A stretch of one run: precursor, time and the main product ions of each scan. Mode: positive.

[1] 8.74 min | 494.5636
(170.8094 68)
(205.0704 58)
(220.9275 63)
(220.9482 71)
(226.9545 65)
(271.3134 68)
(274.8813 60)
(276.0638 62)
(288.9220 57)
(290.9355 70)
(299.8101 89)
(335.1828 78)
(356.9055 76)
(370.6518 70)
(393.2327 70)
(437.8995 86)
(452.7815 62)
(461.2982 79)
(491.8774 57)
(492.2173 65)
(494.5646 1000)

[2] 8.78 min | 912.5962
(136.8535 68)
(140.9955 96)
(197.1494 81)
(201.1595 65)
(214.0022 74)
(226.9005 65)
(362.9153 149)
(376.2506 87)
(414.8703 76)
(430.9232 76)
(437.1833 85)
(439.1619 85)
(524.8635 74)
(587.0649 89)
(622.8488 70)
(641.1458 76)
(654.9365 76)
(767.0507 66)
(781.8585 76)
(787.7565 66)
(826.7252 79)
(850.7913 74)
(854.9813 111)
(858.4119 72)
(894.5589 85)
(909.6436 354)
(910.6548 216)
(912.6026 1000)

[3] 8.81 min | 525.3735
(131.1024 62)
(157.1663 72)
(229.9530 53)
(250.9712 65)
(270.3111 62)
(286.0008 58)
(289.9246 58)
(303.8165 59)
(318.9994 63)
(320.8648 62)
(326.2371 72)
(327.8097 66)
(349.1397 63)
(388.8487 62)
(434.8272 71)
(439.8668 56)
(459.3383 71)
(469.2169 91)
(482.5521 62)
(496.3035 55)
(500.2713 56)
(501.3579 55)
(521.9361 56)
(522.5979 882)
(523.2644 55)
(523.3681 65)
(523.5958 215)
(525.3766 1000)

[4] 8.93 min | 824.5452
(156.1302 57)
(158.9626 70)
(170.0741 64)
(200.1616 70)
(235.0963 64)
(242.9239 67)
(319.0954 72)
(346.9050 59)
(413.2141 68)
(435.8071 64)
(464.8307 77)
(593.0587 77)
(594.8384 59)
(706.7621 73)
(743.4104 59)
(792.9310 72)
(820.6370 77)
(821.5380 59)
(821.6064 109)
(821.8917 57)
(822.5567 46)
(822.6220 57)
(824.5529 1000)

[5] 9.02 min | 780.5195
(158.9608 40)
(159.0855 26)
(164.9004 30)
(178.9613 21)
(220.9331 25)
(226.9530 51)
(227.9596 29)
(232.0943 23)
(355.2416 24)
(378.8990 24)
(389.1194 24)
(416.8625 25)
(419.1856 26)
(419.3201 28)
(425.1181 23)
(430.9077 21)
(463.2315 25)
(496.5660 29)
(497.8395 26)
(498.9057 30)
(568.7909 24)
(651.8688 22)
(719.2805 27)
(725.2433 22)
(731.8337 22)
(738.8162 22)
(776.5920 22)
(780.5225 1000)

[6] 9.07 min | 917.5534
(106.9487 55)
(220.9362 54)
(226.9495 125)
(242.9255 63)
(249.1838 50)
(294.1891 47)
(324.1343 50)
(372.9076 56)
(410.3068 52)
(459.8672 52)
(461.2466 49)
(482.2899 66)
(558.0408 66)
(566.9512 47)
(604.1736 52)
(634.8698 47)
(647.1982 84)
(717.6166 54)
(780.5290 56)
(789.9908 74)
(803.9517 64)
(813.8001 57)
(830.7584 73)
(871.5034 49)
(898.8907 49)
(914.5659 74)
(916.0047 56)
(917.5625 1000)

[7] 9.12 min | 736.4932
(158.9614 26)
(200.1673 34)
(200.9592 28)
(226.9609 28)
(251.1984 32)
(262.9206 34)
(288.9210 34)
(355.1519 29)
(362.9230 28)
(414.2384 25)
(529.3043 30)
(544.9845 26)
(616.3751 30)
(641.0524 24)
(681.3741 25)
(699.9914 24)
(705.3190 37)
(712.6734 24)
(731.4523 25)
(732.5329 22)
(736.4975 1000)

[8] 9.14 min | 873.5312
(213.0719 60)
(226.9535 313)
(232.0978 77)
(243.9442 62)
(265.9614 79)
(268.9685 71)
(288.9162 71)
(330.3153 68)
(336.9304 69)
(356.2369 63)
(362.9216 68)
(460.9823 62)
(534.8680 74)
(598.9669 59)
(601.9559 66)
(606.7452 69)
(646.0657 62)
(666.8516 66)
(673.8895 63)
(692.8397 69)
(694.0291 85)
(725.2822 59)
(770.7430 73)
(802.7347 80)
(871.3284 63)
(871.5164 69)
(871.5672 60)
(873.5317 1000)

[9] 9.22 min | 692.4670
(144.1007 52)
(162.9362 47)
(187.0694 67)
(216.9167 46)
(220.9354 43)
(223.1513 49)
(266.1786 43)
(271.1625 55)
(287.1294 43)
(288.9195 52)
(294.8449 49)
(311.1968 51)
(330.0583 53)
(385.2376 139)
(401.3914 43)
(417.8181 48)
(420.8744 49)
(443.2498 46)
(472.9055 46)
(476.3043 44)
(492.8884 53)
(505.3226 49)
(519.3273 47)
(520.3464 48)
(580.6843 48)
(599.2828 68)
(609.8120 44)
(692.4706 1000)

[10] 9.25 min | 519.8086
(147.1141 167)
(216.1380 194)
(261.2408 266)
(268.8506 171)
(269.2259 171)
(271.3294 252)
(279.1136 189)
(298.1478 180)
(337.8472 176)
(359.3152 189)
(383.8265 189)
(385.2352 180)
(479.2960 279)
(485.9720 171)
(510.5380 162)
(516.5807 158)
(516.8024 257)
(517.1508 212)
(517.3273 248)
(519.8060 1000)

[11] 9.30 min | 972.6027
(120.0270 90)
(158.9648 127)
(181.1023 95)
(202.1392 90)
(216.1363 206)
(226.9553 349)
(242.9250 90)
(357.2354 109)
(362.9223 88)
(392.2654 125)
(430.9206 92)
(432.9032 95)
(434.8762 85)
(466.5249 136)
(467.5397 152)
(562.3541 85)
(570.1007 92)
(626.8667 95)
(659.0615 85)
(702.8619 159)
(770.8593 113)
(783.4801 159)
(789.7220 102)
(841.7704 85)
(920.3143 120)
(947.8151 97)
(970.6643 106)
(972.6001 1000)

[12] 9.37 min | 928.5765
(124.9336 60)
(158.9650 50)
(174.9325 49)
(177.1265 52)
(216.1395 134)
(226.9456 48)
(242.9239 66)
(243.9281 48)
(292.9513 48)
(314.2016 52)
(324.9228 49)
(431.9189 52)
(447.9076 54)
(457.8592 49)
(498.9011 57)
(560.8834 55)
(652.8693 49)
(713.4362 49)
(739.4526 97)
(752.0507 52)
(796.7959 58)
(844.2500 58)
(852.5908 54)
(862.3393 63)
(924.6125 84)
(925.6374 75)
(926.6006 50)
(928.5814 1000)

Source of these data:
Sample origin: Cyanobacteria
Acquired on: maXis
Preparation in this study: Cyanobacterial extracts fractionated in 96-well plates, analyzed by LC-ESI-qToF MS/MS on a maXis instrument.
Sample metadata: method: LC-ESI-qToF MS/MS, maXis
Study: Cyanobacteria
